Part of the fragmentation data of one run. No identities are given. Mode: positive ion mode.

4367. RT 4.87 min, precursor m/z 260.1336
98.9802:100 70.0653:7 72.0806:7 86.0622:7 130.0512:7 154.0735:7 44.0486:3 53.9801:3 62.9963:3 71.0617:3 76.0069:3 84.0493:3 95.0642:3 107.0535:3 116.0739:3 116.9902:3 132.1285:3 140.0229:3

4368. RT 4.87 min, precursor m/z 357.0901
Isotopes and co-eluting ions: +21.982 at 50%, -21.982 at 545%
70.0677:100 244.1395:100 98.9760:67 147.0810:67 160.0421:67 227.9969:67 272.0164:67 343.3611:67 93.0647:33 116.0785:33 130.9358:33 154.0037:33 162.9855:33 172.8014:33 178.0935:33 183.1496:33 218.9571:33 220.0210:33

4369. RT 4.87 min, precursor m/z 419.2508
246.1947:100 304.0850:100 72.0830:75 147.1168:75 84.0803:50 85.1040:50 146.0652:50 419.2503:50 71.9471:25 116.0785:25 117.0708:25 129.1121:25 149.0373:25 160.0279:25 166.1024:25 174.0636:25 225.0905:25 227.2886:25

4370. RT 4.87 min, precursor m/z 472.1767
357.0814:100 72.0818:6 116.0679:6 138.0609:6 309.0975:6 355.1004:6 412.1414:6 66.0748:3 95.0902:3 118.0903:3 212.1340:3 226.1333:3 230.0748:3 241.2932:3 262.3116:3 262.8900:3 266.7252:3 291.0840:3

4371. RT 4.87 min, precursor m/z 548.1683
488.1120:100 116.0709:40 160.0368:40 357.0947:40 422.0924:40 428.1310:40 67.8944:20 123.8743:20 138.0543:20 184.0713:20 194.0316:20 242.0097:20 260.3124:20 291.0743:20 353.3362:20 389.1364:20 394.1230:20 412.1414:20

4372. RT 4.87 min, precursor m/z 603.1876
488.1213:100 428.1165:39 422.1040:26 543.1935:26 61.9532:13 98.0442:13 116.0785:13 119.8747:13 129.8509:13 138.0493:13 147.0963:13 153.0686:13 171.8900:13 273.9622:13 310.1758:13 312.2161:13 354.4016:13 355.1216:13

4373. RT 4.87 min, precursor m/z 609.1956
494.1322:100 428.1165:50 488.1275:50 44.0187:25 135.8734:25 182.0273:25 219.1755:25 225.1432:25 237.3017:25 270.2138:25 310.3069:25 322.0667:25 330.7168:25 378.1999:25 379.0969:25 382.7065:25 395.6562:25 405.4526:25

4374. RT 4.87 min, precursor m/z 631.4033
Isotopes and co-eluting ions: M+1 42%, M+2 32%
631.4066:100 494.1322:17 44.0513:6 138.0559:6 160.0350:6 198.0773:6 308.0927:6 324.2241:6 335.1067:6 339.9271:6 355.0924:6 357.0389:6 384.1016:6 409.2705:6 427.8228:6 437.0343:6 456.1057:6 464.6664:6

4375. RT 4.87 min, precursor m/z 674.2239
459.2114:100 559.1656:80 346.1140:40 460.2148:40 559.2886:40 631.4101:40 138.0642:20 160.0403:20 177.7823:20 273.9646:20 306.7917:20 317.7282:20 329.0449:20 398.8073:20 421.9308:20 432.2147:20 466.0125:20 473.7533:20

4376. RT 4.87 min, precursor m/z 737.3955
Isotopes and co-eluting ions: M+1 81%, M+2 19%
737.3893:100 87.0637:22 195.0921:22 186.8579:11 187.0059:11 247.9531:11 253.2703:11 335.8558:11 393.2000:11 460.1997:11 498.3210:11 505.6670:11 517.3381:11 554.2515:11 558.2886:11 559.1623:11 562.3172:11 592.2315:11

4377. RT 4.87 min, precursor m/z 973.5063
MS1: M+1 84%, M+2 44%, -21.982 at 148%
973.5186:100 737.4008:14 74.0314:7 248.9145:7 267.9615:7 384.7243:7 681.1058:7 725.7123:7 737.1603:7 739.0427:7 823.5880:7 823.9187:7 836.0447:7 884.4481:7 897.6710:7 912.5028:7 937.9974:7 942.5956:7

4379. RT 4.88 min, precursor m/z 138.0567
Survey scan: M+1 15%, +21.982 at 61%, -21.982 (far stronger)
95.0711:100 116.9188:100 135.8210:100 42.0551:86 51.9975:86 52.9913:86 56.0144:86 59.9955:86 66.0519:86 68.1007:86 69.0386:86 72.0687:86 73.0251:86 77.0420:86 87.8905:86 94.0461:86 95.8647:86 97.0670:86

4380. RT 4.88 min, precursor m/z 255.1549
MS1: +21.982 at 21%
98.9788:100 70.0677:79 110.0743:49 214.0460:26 154.0247:19 136.0094:15 156.0861:15 56.9672:11 72.0830:11 83.0666:8 152.0029:8 168.0424:8 172.0393:8 196.1240:8 55.0394:4 71.0688:4 72.9687:4 81.0273:4

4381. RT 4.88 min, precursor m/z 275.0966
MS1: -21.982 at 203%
98.9760:100 98.0971:80 110.0743:60 70.0701:40 214.0398:40 71.0534:20 74.0265:20 85.0495:20 86.0113:20 113.0475:20 116.0785:20 117.0815:20 132.0187:20 136.0159:20 140.0047:20 144.1117:20 152.0046:20 154.0247:20

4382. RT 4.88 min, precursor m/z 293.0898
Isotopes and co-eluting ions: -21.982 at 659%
170.0542:100 172.0835:100 41.9540:50 70.0653:50 154.0264:50 159.0941:50 215.0279:50 293.0919:50 186.0750:43 191.0849:43 198.8019:43 200.1477:43 200.9577:43 206.0055:43 209.1723:43 220.0690:43 221.9284:43 222.9030:43

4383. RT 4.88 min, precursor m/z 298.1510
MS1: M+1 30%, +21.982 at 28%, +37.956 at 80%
156.0370:100 239.1194:100 256.9809:100 56.0491:67 98.9858:67 116.0694:67 117.0693:67 136.0684:67 183.0564:67 234.1171:67 58.0649:33 93.0552:33 142.0340:33 149.0304:33 154.0247:33 179.9212:33 181.0824:33 214.9558:33

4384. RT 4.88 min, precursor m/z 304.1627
116.0739:100 70.0665:33 130.0528:14

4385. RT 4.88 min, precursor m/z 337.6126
116.0754:100 70.0665:25 130.0544:22

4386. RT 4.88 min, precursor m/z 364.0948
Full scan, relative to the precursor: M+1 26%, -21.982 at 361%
261.0589:100 364.1000:57 205.0364:43 235.0426:28 249.0298:28 302.0909:28 346.0748:28 41.0378:14 52.9473:14 83.9630:14 94.9464:14 103.9100:14 130.9374:14 160.0385:14 163.0070:14 176.0383:14 176.8896:14 185.9044:14

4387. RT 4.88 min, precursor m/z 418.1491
303.0761:100 116.0724:12 253.1071:12 287.0697:12 142.0391:6 154.0125:6 160.0172:6 187.1328:6 188.0181:6 189.1259:6 213.0007:6 228.1539:6 235.0405:6 257.1409:6 259.0916:6 261.0385:6 263.9895:6 273.1069:6

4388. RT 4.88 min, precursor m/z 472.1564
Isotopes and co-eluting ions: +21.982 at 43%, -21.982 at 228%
357.0920:100 291.0743:17 303.0884:17 412.1329:17 57.9280:8 70.0689:8 72.0878:8 86.0882:8 129.1041:8 138.0510:8 160.0314:8 182.0861:8 227.1128:8 251.0409:8 269.0853:8 299.8065:8 339.1217:8 358.1019:8

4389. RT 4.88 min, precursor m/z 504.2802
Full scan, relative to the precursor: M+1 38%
504.2838:100 384.1567:28 314.1959:21 215.1165:14 269.0876:14 389.0144:14 389.1253:14 111.1178:7 116.0739:7 175.1258:7 213.9206:7 214.0419:7 256.0648:7 273.1324:7 304.0311:7 309.2903:7 318.1392:7 341.0889:7

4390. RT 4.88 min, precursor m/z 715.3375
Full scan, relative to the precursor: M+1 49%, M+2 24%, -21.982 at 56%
715.3345:100 504.2964:5 283.2985:3 359.3396:3 422.1040:3 490.9104:3 504.0944:3 522.2050:3 525.1026:3 540.0308:3 589.3724:3 594.1175:3 598.1012:3 655.1447:3 657.6759:3 423.1845:2 425.1208:2 511.0664:2

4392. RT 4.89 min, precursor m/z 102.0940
58.0672:100 59.0749:14 41.0388:6 42.0332:6 43.0184:6 72.0473:6 87.0717:6

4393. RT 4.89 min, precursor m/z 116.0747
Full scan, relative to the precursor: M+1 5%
70.0678:100

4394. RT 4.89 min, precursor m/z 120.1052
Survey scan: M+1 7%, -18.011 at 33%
70.0678:100 58.0661:15 102.0930:10 59.0749:10

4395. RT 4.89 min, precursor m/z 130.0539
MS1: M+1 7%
84.0468:100 70.0654:94 41.0379:38 56.0502:29 102.0944:26 58.0672:21 59.0749:10 69.0364:10 87.0717:10 103.0608:10 43.0323:5 44.0486:5 57.0362:5 60.0467:5 68.0497:5 71.0499:5 72.9664:5 77.0446:5

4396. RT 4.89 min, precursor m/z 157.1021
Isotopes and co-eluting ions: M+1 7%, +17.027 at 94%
70.0666:100 42.0360:9 116.0740:5

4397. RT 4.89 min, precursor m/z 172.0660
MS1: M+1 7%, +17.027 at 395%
84.0455:100 70.0678:48 130.0609:19 141.0477:19 56.0502:10 57.0330:10 93.8964:10 98.9817:10 112.9236:10 143.1502:10 154.0946:10 157.0993:10 56.8994:8 58.9637:8 62.9829:8 64.0076:8 65.0122:8 68.9617:8

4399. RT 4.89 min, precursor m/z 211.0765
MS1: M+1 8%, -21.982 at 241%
84.0468:100 130.0545:24 102.0575:9 56.0471:4 80.0487:4 83.0615:4 119.0898:4 124.0168:4 129.0676:4 135.0965:4 141.8316:4 165.0952:4 189.1338:4 201.7855:4 136.9519:4 137.0638:4 137.9091:4 138.0726:4

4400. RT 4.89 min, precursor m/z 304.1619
116.0740:100 70.0666:47 130.0529:16 84.0455:3

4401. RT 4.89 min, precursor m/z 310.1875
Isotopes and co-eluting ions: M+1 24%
70.0666:100 116.0740:76 213.1281:70 171.0712:67 170.0691:52 122.0759:43 189.0836:37 188.0819:36 123.0795:31 98.0624:21 269.0879:18 154.0213:16 126.0581:12 130.0497:6 140.0547:6 251.0768:6 167.1257:5 195.1237:5

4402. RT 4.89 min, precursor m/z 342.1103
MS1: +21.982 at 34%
183.0528:100 70.0654:23 97.9928:23 237.1678:23 124.0136:18 170.0709:18 213.1363:18 269.0833:18 116.0725:12 122.0790:12 123.0842:12 171.0712:12 188.0762:12 189.0932:12 201.0635:12 229.1721:12 242.9203:12 283.1758:12

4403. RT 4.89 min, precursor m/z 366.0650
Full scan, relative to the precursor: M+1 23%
116.0740:100 70.0666:36 98.0610:4 140.0747:4

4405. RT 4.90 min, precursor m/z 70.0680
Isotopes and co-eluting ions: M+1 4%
70.0666:100 68.0520:8 43.0571:8 41.0424:4 42.0360:3 53.0405:3 54.0111:1 44.0505:1

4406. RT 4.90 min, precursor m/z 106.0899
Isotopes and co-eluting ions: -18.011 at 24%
70.0666:100 45.0353:54 42.0351:27 44.0505:27 47.0396:11 88.0778:11 41.0415:5 58.0672:5 60.0467:5 78.0371:5 91.0583:5 42.9687:5 43.9162:5 45.9024:5 49.9915:5 52.9904:5 56.9863:5 61.0869:5

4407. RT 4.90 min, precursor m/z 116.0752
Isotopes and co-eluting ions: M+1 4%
70.0678:100

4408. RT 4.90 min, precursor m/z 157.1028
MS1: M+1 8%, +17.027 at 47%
70.0678:100

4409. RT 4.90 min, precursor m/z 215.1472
72.0843:100 70.0678:70 215.1476:51 98.9775:18 128.0780:18 58.0650:14 100.0795:14 60.0827:9 98.0652:9 112.0770:9 156.0652:9 56.9619:5 59.0447:5 71.0701:5 71.9424:5 72.9363:5 84.0816:5 114.0570:5

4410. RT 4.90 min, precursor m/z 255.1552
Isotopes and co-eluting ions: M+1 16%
98.9775:100 110.0745:84 70.0666:47 154.0248:18 214.0442:18 72.0819:14 136.0128:14 168.0335:14 56.9693:11 72.9616:7 85.0302:7 106.0020:7 154.9401:7 156.0845:7 164.1198:7 172.0321:7 209.1420:7 215.1538:7

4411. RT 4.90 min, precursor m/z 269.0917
154.0266:100 110.0730:61 136.0063:48 56.9640:28 70.0678:28 156.0863:21 72.9616:14 83.0654:14 98.9775:14 105.9991:14 122.0759:14 138.0280:14 152.0030:14 172.0339:14 214.0565:14 79.0497:7 92.0211:7 95.0575:7

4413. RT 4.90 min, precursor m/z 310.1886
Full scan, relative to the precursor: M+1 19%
70.0678:100 213.1322:90 170.0709:78 171.0694:76 189.0816:51 122.0744:46 116.0725:35 188.0800:33 123.0779:29 269.0925:28 98.0610:26 126.0597:15 154.0231:10 140.0597:7 136.0145:6 104.1121:5 184.0791:5 81.0489:4

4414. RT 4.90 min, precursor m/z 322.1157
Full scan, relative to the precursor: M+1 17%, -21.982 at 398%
263.0453:100 213.1322:87 104.1107:67 146.9874:67 70.0689:54 170.0654:54 189.0816:54 130.0545:40 188.0819:40 86.1014:27 116.0771:27 117.0633:27 118.0920:27 123.0779:27 171.0749:27 305.1916:27 43.0203:13 60.0467:13

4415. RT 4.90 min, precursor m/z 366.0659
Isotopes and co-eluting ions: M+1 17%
116.0755:100 70.0666:30 263.0407:5 325.0778:5

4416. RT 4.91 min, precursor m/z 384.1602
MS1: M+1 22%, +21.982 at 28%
269.0902:100 154.0248:13 116.0725:11 70.0666:4 172.0358:4 287.1129:4

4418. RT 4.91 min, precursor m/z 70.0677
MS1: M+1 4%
70.0677:100 43.0552:16 68.0508:11 41.0396:6 42.0368:2 44.0504:2 53.0414:2 54.0368:2 40.0019:1 47.0559:1 55.9313:1 56.9046:1 67.0436:1

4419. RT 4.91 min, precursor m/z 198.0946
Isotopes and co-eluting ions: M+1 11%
110.0743:100 83.0614:9 98.9773:8 93.0456:7 95.0614:6 156.0825:4 70.0665:3

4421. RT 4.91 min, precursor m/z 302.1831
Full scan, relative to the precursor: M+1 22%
70.0653:100 184.0826:26 72.0818:22 169.1409:22 104.1120:18 220.0459:18 186.0825:13 86.0973:9 105.1095:9 116.0754:9 147.9822:9 197.1388:9 206.0154:9 41.9876:4 45.9014:4 57.0361:4 71.0806:4 80.0008:4

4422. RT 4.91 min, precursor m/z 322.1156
146.9855:100 263.0380:81 104.1105:46 305.1960:35 72.0830:23 76.0412:23 117.0586:23 175.1239:23 42.0213:12 57.0308:12 60.0368:12 74.0930:12 82.0514:12 86.0999:12 102.0559:12 113.0325:12 116.0784:12 130.0575:12

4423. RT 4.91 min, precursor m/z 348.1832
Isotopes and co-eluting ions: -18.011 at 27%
136.0634:100 175.1239:69 98.9857:52 348.1877:52 158.1029:39 330.1776:39 60.0564:26 98.0608:26 112.0931:26 114.9576:26 116.0814:26 146.0719:26 251.1521:26 330.2797:26 61.0121:13 70.0735:13 71.0498:13 72.0842:13

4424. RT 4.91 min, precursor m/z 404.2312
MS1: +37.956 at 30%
86.0973:100 186.0959:78 143.1230:29 271.1894:29 171.1151:19 200.1475:19 254.1566:19 258.1490:19 289.0971:19 66.0142:10 99.9402:10 128.9253:10 129.0705:10 138.0526:10 140.8189:10 141.0692:10 159.0408:10 175.1220:10

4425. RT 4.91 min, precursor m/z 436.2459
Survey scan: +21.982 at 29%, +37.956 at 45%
126.0611:100 233.1610:87 74.0603:34 138.0592:34 144.0746:34 186.0902:34 116.0769:23 204.0956:23 392.1722:23 47.9090:11 84.0441:11 109.0284:11 117.0738:11 127.0334:11 132.1155:11 139.8550:11 147.1883:11 156.9687:11

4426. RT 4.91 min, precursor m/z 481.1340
116.0738:100 70.0677:9

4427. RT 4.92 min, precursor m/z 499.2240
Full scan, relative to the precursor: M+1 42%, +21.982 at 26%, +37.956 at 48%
136.0814:100 223.1106:34 116.0784:31 213.0929:26 251.1098:26 269.1197:16 60.0434:10 185.0984:10 261.2268:10 330.1648:10 348.1693:10 384.1510:10 463.2011:10 70.0618:5 72.9314:5 94.9286:5 109.8738:5 112.9757:5

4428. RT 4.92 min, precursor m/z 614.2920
136.0831:100 366.1783:55 376.1718:55 394.1730:55 481.2153:55 116.0784:37 223.1211:37 251.1054:37 269.1197:37 356.1470:37 357.0706:37 358.1469:37 384.1592:37 424.0202:37 499.2215:37 44.9937:18 213.0950:18 220.8827:18

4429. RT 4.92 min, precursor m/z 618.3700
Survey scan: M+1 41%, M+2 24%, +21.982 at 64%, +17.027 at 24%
400.2369:100 471.3060:100 481.2832:100 499.3157:100 120.1225:50 134.0545:50 269.1243:50 317.6904:50 323.8698:50 329.1849:50 346.7835:50 349.0904:50 355.2114:50 370.0746:50 370.9836:50 382.2253:50 407.2315:50 408.2474:50

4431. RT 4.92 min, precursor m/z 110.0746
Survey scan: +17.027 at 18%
56.0459:100 41.0630:86 44.0672:86 49.0647:86 54.0358:86 59.0630:86 61.0802:86 63.0542:86 66.0348:86 70.9054:86 72.0400:86 72.9830:86 78.9072:86 81.9127:86 82.0539:86 83.0576:86 88.8642:86 93.0443:86

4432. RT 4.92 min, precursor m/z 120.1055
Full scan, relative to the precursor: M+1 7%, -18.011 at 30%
102.0942:100 58.0660:93 59.0748:45 43.0184:12 60.0826:8 120.1055:6 77.0395:4 44.0504:4 103.0564:3

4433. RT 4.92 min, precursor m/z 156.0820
110.0743:100 83.0614:88 102.0900:75 56.0501:31 58.0692:31 93.0484:31 56.9639:21 59.0759:21 82.0526:21 138.0608:21 40.9595:10 42.0341:10 60.0858:10 66.0336:10 70.0300:10 72.9398:10 81.0462:10 91.8942:10

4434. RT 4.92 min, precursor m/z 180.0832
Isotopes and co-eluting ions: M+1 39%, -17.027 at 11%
56.9650:100 110.0743:38 45.0333:26 73.0647:13 134.0936:13 177.1382:13 42.9308:11 46.9932:11 50.9399:11 53.0435:11 53.9553:11 59.9313:11 61.0000:11 66.9251:11 69.8960:11 70.8865:11 70.9965:11 74.9130:11

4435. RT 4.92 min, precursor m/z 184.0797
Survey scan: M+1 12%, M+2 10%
110.0728:100 111.0081:61 82.9974:57 101.0136:30 86.0986:24 71.0723:18 91.0542:18 93.0456:18 95.0669:18 98.9871:18 125.0092:18 138.0806:18 149.0544:18 56.0501:12 92.0587:12 97.0614:12 119.0528:12 121.0608:12

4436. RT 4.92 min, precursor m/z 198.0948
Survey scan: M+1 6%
110.0743:100 83.0627:10 98.9773:7 93.0456:7 95.0628:5 156.0843:4

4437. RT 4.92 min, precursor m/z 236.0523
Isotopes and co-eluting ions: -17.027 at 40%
110.0743:100 93.0484:22 98.9815:22 173.0748:22 56.9650:14 105.9961:14 136.0077:14 154.0246:14 42.9603:7 44.0476:7 52.0127:7 53.0189:7 56.0554:7 72.0830:7 72.9650:7 81.0260:7 83.0652:7 92.0304:7

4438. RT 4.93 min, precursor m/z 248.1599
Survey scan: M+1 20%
85.0313:100 59.0500:21 57.0350:14 60.0804:14 103.0393:14 136.0044:14 69.0374:7 70.0441:7 84.0815:7 87.0453:7 94.9299:7 101.0179:7 105.9599:7 132.9617:7 146.8986:7 184.0578:7 187.1442:7 190.9644:7

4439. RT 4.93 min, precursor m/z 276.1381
98.9773:100 154.1310:75 156.0369:75 212.1175:75 86.0048:50 86.9890:50 132.0202:50 230.1301:50 47.0761:25 57.0265:25 58.9928:25 72.0782:25 79.0533:25 88.0420:25 97.0102:25 100.9755:25 105.0029:25 109.1033:25

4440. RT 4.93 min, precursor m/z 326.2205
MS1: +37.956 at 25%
70.0677:100 213.1278:100 86.0960:80 116.0799:40 170.0541:40 211.1545:40 110.0699:20 113.0579:20 126.0595:20 173.0527:20 247.1437:20 254.8517:20 211.7717:17 212.0643:17 212.9227:17 214.0706:17 216.0759:17 219.7542:17

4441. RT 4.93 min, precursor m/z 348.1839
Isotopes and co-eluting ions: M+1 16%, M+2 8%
146.0634:100 116.0738:72 158.1011:72 136.0683:57 175.1295:57 70.0677:43 104.0546:43 86.1012:29 114.1093:29 119.0390:29 130.0992:29 174.0654:29 60.0586:14 64.9509:14 72.0806:14 97.0282:14 98.0595:14 98.9899:14

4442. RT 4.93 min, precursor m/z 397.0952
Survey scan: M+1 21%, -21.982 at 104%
100.0217:100 213.1319:100 70.0677:50 116.0723:50 120.0686:50 132.1090:50 175.1332:50 176.8820:50 199.0912:50 218.1031:50 233.7708:50 264.3000:50 324.0519:50 355.1134:50 379.2308:50 229.1611:43 232.2370:43 238.0469:43

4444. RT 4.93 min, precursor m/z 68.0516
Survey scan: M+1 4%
41.0405:100 68.0508:100 40.5334:33 49.7622:33 42.9741:29 44.0681:29 45.0381:29 45.9195:29 50.9339:29 51.9995:29 53.9718:29 54.9758:29 55.7559:29 57.3582:29 57.5830:29 58.1506:29 58.9831:29 59.6292:29

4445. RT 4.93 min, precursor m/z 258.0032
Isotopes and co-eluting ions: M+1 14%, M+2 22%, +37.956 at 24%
98.9787:100 70.0677:60 155.0361:40 86.0673:20 90.0392:20 97.0351:20 99.9739:20 121.0654:20 141.0208:20 151.0462:20 152.0479:20 154.0734:20 168.0424:20 180.0342:20 184.0731:20 198.0812:20 230.0832:20 240.0612:20

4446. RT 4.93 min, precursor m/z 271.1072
152.0756:100 176.1035:75 69.0830:50 98.9787:50 154.0246:50 166.0824:50 175.0849:50 219.0922:50 70.0688:25 72.9650:25 86.0582:25 100.8964:25 110.0610:25 124.0808:25 134.0627:25 136.0798:25 147.0707:25 150.0529:25

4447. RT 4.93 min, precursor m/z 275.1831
203.1590:100 116.0799:75 188.0971:75 70.0665:50 98.9801:50 275.1847:50 41.0468:25 46.0691:25 71.0451:25 74.0229:25 88.0922:25 94.9313:25 115.0978:25 142.0876:25 144.1083:25 150.0581:25 155.0379:25 156.0351:25

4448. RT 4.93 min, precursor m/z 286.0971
116.0739:100 123.0700:100 152.0773:100 165.0715:75 149.0750:50 150.0650:50 223.0834:50 237.0960:50 240.1048:50 70.0759:25 94.0624:25 95.0861:25 103.9944:25 133.1043:25 138.0625:25 148.0711:25 164.0763:25 166.0860:25

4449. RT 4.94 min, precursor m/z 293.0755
176.8858:100 72.0842:50 118.0903:50 44.0420:25 84.0454:25 101.0716:25 113.0415:25 116.0769:25 131.0145:25 163.1236:25 166.0788:25 183.1514:25 194.1157:25 194.8899:25 215.1659:25 178.0522:21 186.1324:21 187.8562:21

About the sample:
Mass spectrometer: ABI Sciex 6600 TripleTOF
Preparation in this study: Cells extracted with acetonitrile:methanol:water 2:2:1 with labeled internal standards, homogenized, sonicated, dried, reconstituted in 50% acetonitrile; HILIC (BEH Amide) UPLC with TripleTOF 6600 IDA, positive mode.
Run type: pooled QC
Run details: material: Breast cancer cells; chromatography: Reversed phase; ACQUITY UPLC BEH Amide (100 x 2.1mm,1.7um); treatment: quality control
Project: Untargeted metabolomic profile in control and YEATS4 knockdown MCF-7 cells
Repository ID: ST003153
